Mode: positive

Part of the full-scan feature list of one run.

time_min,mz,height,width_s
17.17,421.338,7.1e1,10
17.17,666.658,6.9e1,5
17.17,597.599,6.1e1,9
17.17,569.564,5.9e1,16
17.17,409.344,5.4e1,5
17.17,352.299,5.3e1,9
17.17,514.513,4.2e1,8
17.18,698.579,1.3e2,9
17.18,593.554,1.3e2,9
17.18,567.540,1.1e2,11
17.18,568.446,9.8e1,4
17.18,658.606,9.0e1,3
17.18,611.606,6.1e1,3
17.18,725.582,6.0e1,5
17.18,677.645,5.3e1,3
17.18,322.285,4.6e1,5
17.19,517.425,1.0e2,5
17.19,429.306,1.0e2,22
17.19,728.575,9.3e1,9
17.19,659.603,7.8e1,4
17.19,630.469,6.7e1,3
17.19,354.281,5.9e1,9
17.19,759.192,5.3e1,5
17.19,853.426,4.5e1,5
17.20,509.459,1.3e2,21
17.20,635.598,1.1e2,10
17.20,626.527,1.1e2,9
17.20,712.597,9.1e1,8
17.20,663.634,7.2e1,13
17.20,711.572,6.7e1,9
17.20,705.665,5.7e1,4
17.20,528.535,3.3e1,3
17.21,664.629,1.3e2,4
17.21,642.540,1.3e2,4
17.21,684.567,1.2e2,4
17.21,479.417,1.1e2,4
17.21,732.497,9.4e1,4
17.21,685.421,7.8e1,7
17.21,471.358,6.1e1,6
17.21,745.559,5.9e1,6
17.22,559.459,1.2e2,3
17.22,478.416,1.1e2,36
17.22,512.500,9.9e1,8
17.22,399.308,9.3e1,5
17.22,495.442,9.0e1,3
17.22,476.402,8.3e1,13
17.22,682.600,7.3e1,4
17.22,556.561,6.8e1,4
17.22,371.271,6.7e1,7
17.22,456.434,5.5e1,4
17.23,630.566,1.3e2,5
17.23,492.431,1.3e2,36
17.23,747.518,1.1e2,6
17.23,680.459,1.1e2,7
17.23,617.554,9.7e1,9
17.23,423.339,9.6e1,13
17.23,733.523,6.8e1,7
17.23,772.577,4.8e1,4
17.23,631.462,4.0e1,5
17.23,518.442,1.3e2,15
17.23,605.553,1.2e2,5
17.23,502.415,8.9e1,11
17.23,685.582,7.3e1,5
17.23,474.369,6.9e1,3
17.23,448.365,5.8e1,10
17.23,758.205,5.7e1,4
17.23,103.957,4.1e1,8
17.24,603.534,1.2e2,8
17.24,503.404,1.2e2,6
17.24,624.621,1.1e2,4
17.24,479.408,9.9e1,3
17.24,692.658,8.9e1,4
17.24,653.518,6.7e1,3
17.24,470.448,5.8e1,6
17.24,789.588,5.6e1,19
17.24,661.473,5.5e1,2
17.24,431.321,4.7e1,3
17.24,717.669,3.6e1,4
17.24,369.317,3.4e1,5
17.25,424.356,1.3e2,8
17.25,643.537,1.1e2,6
17.25,513.401,1.1e2,8
17.25,481.425,1.0e2,17
17.25,555.431,7.7e1,7
17.25,713.597,7.3e1,2
17.25,497.458,6.8e1,3
17.25,774.548,4.8e1,6
17.25,653.645,4.7e1,7
17.25,703.660,4.5e1,2
17.25,635.402,3.8e1,3
17.26,487.365,1.3e2,13
17.26,699.578,1.2e2,11
17.26,459.337,1.1e2,19
17.26,690.643,1.0e2,9
17.26,658.605,1.0e2,10
17.26,647.585,9.9e1,4
17.26,478.422,9.8e1,4
17.26,450.390,9.5e1,20
17.26,663.619,8.2e1,4
17.26,726.617,7.8e1,4
17.26,533.352,6.8e1,12
17.26,457.339,5.1e1,11
17.26,567.428,4.9e1,4
17.26,229.139,4.1e1,16
17.27,366.312,1.2e2,21
17.27,532.456,1.2e2,3
17.27,473.353,1.2e2,7
17.27,466.409,1.2e2,7
17.27,545.457,1.1e2,11
17.27,451.388,1.0e2,3
17.27,671.560,8.7e1,5
17.27,488.386,8.6e1,7
17.27,540.422,7.4e1,3
17.27,716.669,7.0e1,11
17.28,462.380,7.8e1,3
17.28,715.590,7.2e1,7
17.28,696.607,7.2e1,6
17.28,661.622,6.8e1,8
17.28,527.524,4.9e1,16
17.28,519.441,1.2e2,12
17.28,674.629,1.1e2,4
17.28,539.502,1.1e2,6
17.28,481.433,8.3e1,5
17.28,322.291,5.4e1,8
17.28,444.329,5.1e1,4
17.28,554.430,4.4e1,3
17.28,352.293,4.3e1,5
17.29,527.413,1.1e2,14
17.29,746.546,8.8e1,7
17.29,498.489,8.4e1,7
17.29,422.357,7.4e1,14
17.29,651.637,6.4e1,6
17.29,426.390,5.8e1,4
17.29,679.661,5.2e1,4
17.30,557.443,1.4e2,14
17.30,505.425,1.1e2,9
17.30,495.447,1.1e2,14
17.30,420.325,8.7e1,11
17.30,313.231,7.3e1,17
17.30,610.489,5.5e1,5
17.30,354.286,5.3e1,4
17.30,215.123,4.9e1,14
17.31,517.414,1.2e2,6
17.31,619.568,1.2e2,12
17.31,568.459,9.9e1,7
17.31,439.377,9.6e1,4
17.31,581.563,9.1e1,9
17.31,380.322,8.4e1,6
17.31,515.417,8.3e1,5
17.31,659.599,8.1e1,6
17.31,368.298,5.4e1,21
17.32,591.538,1.2e2,7
17.32,674.620,1.2e2,16
17.32,587.490,1.1e2,4
17.32,489.328,7.8e1,4
17.32,730.680,5.4e1,5
17.32,383.322,5.3e1,8
17.33,523.471,1.3e2,8
17.33,624.612,1.3e2,5
17.33,567.544,1.1e2,6
17.33,597.499,1.0e2,6
17.33,459.342,1.0e2,5
17.33,499.385,9.8e1,14
17.33,525.502,8.8e1,4
17.33,447.347,8.7e1,6
17.33,687.560,8.7e1,5
17.33,501.392,8.2e1,5
17.33,540.431,8.1e1,10
17.33,704.678,7.8e1,7
17.33,729.608,6.8e1,2
17.33,744.549,6.4e1,5
17.33,702.191,4.1e1,5
17.33,358.255,4.0e1,7
17.34,563.512,1.3e2,4
17.34,559.460,1.2e2,3
17.34,477.399,1.2e2,25
17.34,740.635,8.8e1,4
17.34,583.459,8.7e1,8
17.34,555.444,7.3e1,10
17.34,497.470,6.3e1,7
17.34,713.610,6.1e1,6
17.34,336.281,4.5e1,4
17.34,182.191,4.4e1,20
17.34,493.426,1.1e2,15
17.34,503.414,1.1e2,4
17.34,631.557,1.0e2,4
17.34,643.544,9.3e1,2
17.34,726.610,8.9e1,8
17.34,716.539,7.3e1,18
17.34,471.349,5.5e1,3
17.34,525.401,5.4e1,4
17.34,788.571,5.4e1,5
17.34,406.323,4.6e1,5
17.34,103.956,3.9e1,5
17.35,627.513,1.1e2,9
17.35,629.526,1.1e2,11
17.35,668.579,1.1e2,4
17.35,544.458,1.1e2,20
17.35,407.326,1.0e2,21
17.35,953.632,6.2e1,4
17.35,949.685,5.4e1,6
17.36,644.584,1.3e2,23
17.36,575.496,1.3e2,3
17.36,904.660,1.2e2,4
17.36,909.624,9.3e1,5
17.36,513.398,9.0e1,6
17.36,447.355,8.7e1,12
17.36,502.412,8.3e1,5
17.36,405.307,7.5e1,8
17.36,651.632,7.3e1,9
17.36,583.572,6.9e1,4
17.36,757.588,5.4e1,5
17.37,652.610,1.3e2,3
17.37,599.489,1.1e2,5
17.37,488.390,1.0e2,3
17.37,476.392,9.8e1,4
17.37,395.327,8.5e1,38
17.37,612.152,7.7e1,4
17.37,448.372,6.5e1,6
17.37,775.533,6.3e1,3
17.37,717.534,5.8e1,5
17.37,733.544,5.8e1,4
17.37,426.384,4.9e1,8
17.37,732.707,4.6e1,8
17.38,543.429,1.1e2,8
17.38,539.516,9.5e1,6
17.38,397.333,8.4e1,13
17.38,417.304,7.8e1,16
17.38,514.414,7.0e1,4
17.38,471.359,6.4e1,5
17.38,586.425,6.2e1,4
17.38,691.652,6.1e1,4
17.38,352.300,5.5e1,4
17.39,452.393,1.3e2,12
17.39,479.416,1.3e2,10
17.39,424.356,1.2e2,12
17.39,490.418,9.4e1,16
17.39,453.396,8.6e1,13
17.39,512.502,8.4e1,11
17.39,898.729,5.2e1,7
17.39,707.464,4.7e1,5
17.39,444.328,4.4e1,4
17.39,626.544,1.2e2,4
17.39,607.572,1.2e2,11
17.39,621.586,1.2e2,5
17.39,865.606,9.1e1,5
17.39,439.383,8.8e1,14
17.39,583.469,8.5e1,4
17.39,625.502,7.9e1,4
17.39,354.280,6.3e1,5
17.39,610.175,6.1e1,6
17.39,336.288,5.1e1,8
17.39,999.253,5.1e1,6
17.39,527.516,4.8e1,9
17.40,547.475,1.2e2,23
17.40,712.598,9.5e1,3
17.40,861.644,9.0e1,5
17.40,830.637,7.0e1,6
17.40,411.351,6.9e1,7
17.40,500.401,6.6e1,12
17.41,543.438,1.1e2,4
17.41,619.563,1.1e2,5
17.41,559.472,1.0e2,7
17.41,537.498,1.0e2,6
17.41,633.582,9.9e1,8
17.41,451.385,9.7e1,16
17.41,787.440,8.6e1,4
17.41,484.478,4.4e1,3
17.41,653.656,4.2e1,4
17.42,485.370,1.4e2,17
17.42,507.442,1.3e2,51
17.42,821.569,1.2e2,9
17.42,553.522,1.1e2,5
17.42,464.403,1.1e2,19
17.42,504.427,1.0e2,13
17.42,746.539,1.0e2,7
17.42,489.401,8.2e1,3
17.42,423.345,8.0e1,3
17.42,462.387,7.9e1,17
17.42,541.430,7.5e1,8
17.43,777.543,1.2e2,4
17.43,565.532,1.2e2,6
17.43,525.491,1.0e2,17
17.43,832.208,7.6e1,29
17.44,565.518,1.2e2,17
17.44,519.445,1.2e2,8
17.44,595.577,1.1e2,15
17.44,609.581,1.1e2,4
17.44,461.363,1.0e2,10
17.44,515.411,9.6e1,12
17.44,639.518,8.4e1,6
17.44,611.509,8.2e1,7
17.44,786.609,7.3e1,13
17.44,718.680,6.6e1,16
17.44,719.529,6.2e1,10
17.44,541.527,6.1e1,6
17.44,433.333,6.0e1,9
17.44,593.553,1.3e2,8
17.44,557.450,1.2e2,9
17.44,473.351,1.1e2,2
17.44,509.464,1.1e2,6
17.44,569.452,1.0e2,10
17.44,491.418,9.4e1,5
17.44,501.390,9.1e1,3
17.44,688.644,8.8e1,3
17.45,621.575,1.3e2,3
17.45,603.523,1.2e2,14
17.45,584.474,1.2e2,9
17.45,595.463,1.1e2,10
17.45,658.593,1.0e2,5
17.45,733.514,9.4e1,8
17.45,750.478,8.2e1,7
17.45,877.601,7.7e1,2
17.45,502.404,7.3e1,4
17.45,448.376,6.3e1,3
17.45,659.483,5.9e1,4
17.45,420.330,5.9e1,14
17.45,755.611,5.0e1,6
17.46,859.571,1.2e2,2
17.46,860.607,1.1e2,3
17.46,1572.981,1.0e2,3
17.46,843.531,1.0e2,3
17.46,768.491,9.6e1,2
17.46,762.439,9.4e1,4
17.46,802.467,8.2e1,3
17.46,672.508,6.2e1,5
17.46,575.387,5.4e1,6
17.46,651.394,5.2e1,2
17.46,352.299,4.9e1,6
17.46,349.283,4.6e1,7
17.47,740.468,1.3e2,6
17.47,335.271,1.3e2,39
17.47,530.438,1.2e2,20
17.47,517.426,1.1e2,6
17.47,616.446,1.1e2,20
17.47,513.408,9.2e1,6
17.47,764.504,8.8e1,3
17.47,746.551,8.7e1,14
17.47,716.677,5.6e1,7
17.48,540.525,1.3e2,11
17.48,678.635,1.2e2,6
17.48,575.503,1.1e2,6
17.48,589.517,1.1e2,7
17.48,497.454,9.3e1,15
17.48,704.662,8.2e1,16
17.48,498.486,7.5e1,14
17.49,676.628,1.2e2,3
17.49,585.478,1.2e2,18
17.49,666.617,1.2e2,4
17.49,689.514,9.7e1,7
17.49,667.646,5.4e1,4
17.50,518.442,1.3e2,10
17.50,644.583,1.3e2,18
17.50,654.551,1.2e2,5
17.50,467.409,1.0e2,11
17.50,701.568,1.0e2,3
17.50,747.539,8.0e1,10
17.50,661.461,5.2e1,4
17.50,430.312,3.8e1,4
17.50,714.590,1.1e2,5
17.50,505.424,1.1e2,4
17.50,599.498,1.0e2,7
17.50,453.402,9.1e1,11
17.50,610.502,7.7e1,5
17.50,742.592,7.2e1,4
17.50,582.453,6.7e1,6
17.50,751.508,6.2e1,4
17.50,431.322,5.7e1,13
17.50,567.448,5.7e1,6
17.50,457.332,4.5e1,3
17.50,195.123,4.4e1,4
17.51,563.495,1.3e2,7
17.51,678.653,1.0e2,15
17.51,481.424,9.4e1,7
17.51,643.537,9.4e1,5
17.51,502.411,7.6e1,7
17.51,371.266,6.8e1,4
17.51,683.571,6.5e1,7
17.51,433.340,6.5e1,5
17.51,597.598,5.8e1,9
17.51,426.389,4.6e1,7
17.51,542.541,4.2e1,4
17.51,444.333,4.0e1,7
17.52,670.567,1.3e2,10
17.52,598.503,1.3e2,6
17.52,609.573,1.2e2,6
17.52,547.468,1.2e2,11
17.52,611.501,1.0e2,8
17.52,475.377,9.5e1,3
17.52,499.393,9.2e1,5
17.52,733.537,8.8e1,6
17.52,661.600,7.9e1,4
17.52,708.624,7.7e1,4
17.52,834.210,7.1e1,6
17.52,533.350,6.2e1,4
17.52,446.334,6.2e1,6
17.52,460.356,6.0e1,4
17.53,537.492,1.3e2,18
17.53,584.481,1.3e2,5
17.53,657.536,1.1e2,3
